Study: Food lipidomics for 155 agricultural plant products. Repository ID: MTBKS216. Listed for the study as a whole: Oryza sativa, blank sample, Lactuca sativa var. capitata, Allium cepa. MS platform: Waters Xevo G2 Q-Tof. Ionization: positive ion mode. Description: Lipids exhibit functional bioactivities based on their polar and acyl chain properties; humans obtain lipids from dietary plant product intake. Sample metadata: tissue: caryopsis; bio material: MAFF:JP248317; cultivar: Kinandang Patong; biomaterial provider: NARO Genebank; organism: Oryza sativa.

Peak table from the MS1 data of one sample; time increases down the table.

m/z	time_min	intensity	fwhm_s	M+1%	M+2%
255.195	3.93	7.4e2	8	-	-
130.161	3.93	7.0e2	13	-	-
103.114	3.93	6.0e2	30	-	-
119.091	3.95	6.0e2	14	-	-
213.114	3.97	9.1e2	24	-	-
225.111	3.97	7.7e2	5	-	-
395.366	3.97	7.3e2	3	-	-
245.136	3.98	8.1e2	7	-	-
835.595	3.98	6.8e2	10	-	-
728.543	3.98	6.4e2	12	-	-
155.107	3.99	1.2e3	33	-	-
311.295	3.99	9.8e2	7	-	-
255.159	3.99	8.7e2	16	-	-
171.103	3.99	8.3e2	7	-	-
790.561	4.00	1.8e3	5	42	-
657.504	4.00	9.6e2	7	-	-
280.159	4.00	8.1e2	7	-	-
642.537	4.00	7.1e2	12	-	-
424.327	4.00	6.6e2	8	-	-
246.172	4.00	6.0e2	19	-	-
714.510	4.02	8.7e2	8	-	-
841.608	4.05	9.3e2	5	-	-
446.371	4.05	7.9e2	4	-	-
139.077	4.05	7.1e2	9	-	-
746.557	4.06	7.8e2	7	-	-
269.244	4.06	7.2e2	24	-	-
169.123	4.06	6.6e2	15	-	-
213.151	4.06	6.5e2	8	-	-
624.509	4.08	8.1e2	9	-	-
227.130	4.10	1.8e3	22	-	-
863.574	4.10	1.2e3	9	-	-
193.143	4.10	1.2e3	25	-	-
745.538	4.10	1.1e3	12	-	-
835.573	4.10	9.2e2	11	-	-
111.091	4.10	8.3e2	9	-	-
151.096	4.10	7.5e2	9	-	-
754.531	4.13	1.8e3	5	-	-
251.183	4.13	1.3e3	13	-	-
654.565	4.13	1.3e3	7	-	-
195.123	4.13	9.8e2	5	-	-
755.546	4.13	8.7e2	7	-	-
101.060	4.13	7.4e2	19	-	-
197.115	4.13	7.1e2	13	-	-
615.488	4.13	6.9e2	7	-	-
237.147	4.13	6.3e2	10	-	-
768.559	4.15	1.5e3	7	-	-
787.562	4.15	1.2e3	8	68	-
439.394	4.15	1.1e3	7	-	-
167.108	4.15	8.6e2	54	-	-
157.089	4.15	8.2e2	12	-	-
274.168	4.15	7.0e2	32	-	-
655.496	4.15	6.7e2	9	-	-
211.132	4.17	1.6e3	12	-	-
171.102	4.17	1.2e3	17	-	-
771.516	4.17	1.1e3	6	-	-
692.524	4.17	6.7e2	8	-	-
127.078	4.19	9.0e2	3	-	-
262.160	4.19	6.8e2	11	-	-
179.104	4.19	6.1e2	8	-	-
239.129	4.20	6.2e2	24	-	-
560.502	4.21	1.7e3	5	50	-
769.564	4.21	1.3e3	5	-	-
205.083	4.21	9.2e2	18	-	-
213.114	4.21	8.0e2	32	-	-
792.589	4.23	1.2e3	4	-	-
229.108	4.23	7.6e2	4	-	-
185.122	4.23	7.6e2	10	-	-
409.389	4.23	5.9e2	6	-	-
965.618	4.24	1.9e3	6	-	-
764.567	4.24	1.5e3	4	-	-
747.592	4.26	1.4e3	5	-	-
793.568	4.26	8.0e2	7	-	-
155.107	4.26	7.9e2	26	-	-
195.101	4.26	6.4e2	24	-	-
444.428	4.26	6.3e2	6	-	-
790.592	4.28	1.0e3	9	-	-
748.585	4.28	9.3e2	5	-	-
137.095	4.28	5.9e2	11	-	-
443.402	4.30	1.9e3	5	-	-
193.146	4.33	9.8e2	11	-	-
293.185	4.33	6.9e2	16	-	-
171.107	4.33	6.4e2	19	-	-
211.137	4.37	1.2e3	16	-	-
756.583	4.39	1.8e3	11	-	-
185.118	4.39	8.6e2	35	-	-
171.138	4.39	6.4e2	19	-	-
201.115	4.42	1.0e3	42	-	-
631.509	4.45	1.0e3	10	-	-
399.349	4.45	8.9e2	24	-	-
768.571	4.45	7.9e2	11	-	-
245.134	4.45	7.1e2	16	-	-
151.097	4.48	8.4e2	11	-	-
800.550	4.48	7.5e2	7	-	-
223.132	4.48	6.1e2	8	-	-
103.113	4.48	5.9e2	36	-	-
562.521	4.50	1.7e3	7	-	-
257.141	4.52	8.7e2	20	-	-
209.118	4.52	6.7e2	24	-	-
444.420	4.54	1.5e3	18	-	-
963.673	4.54	9.7e2	6	-	-
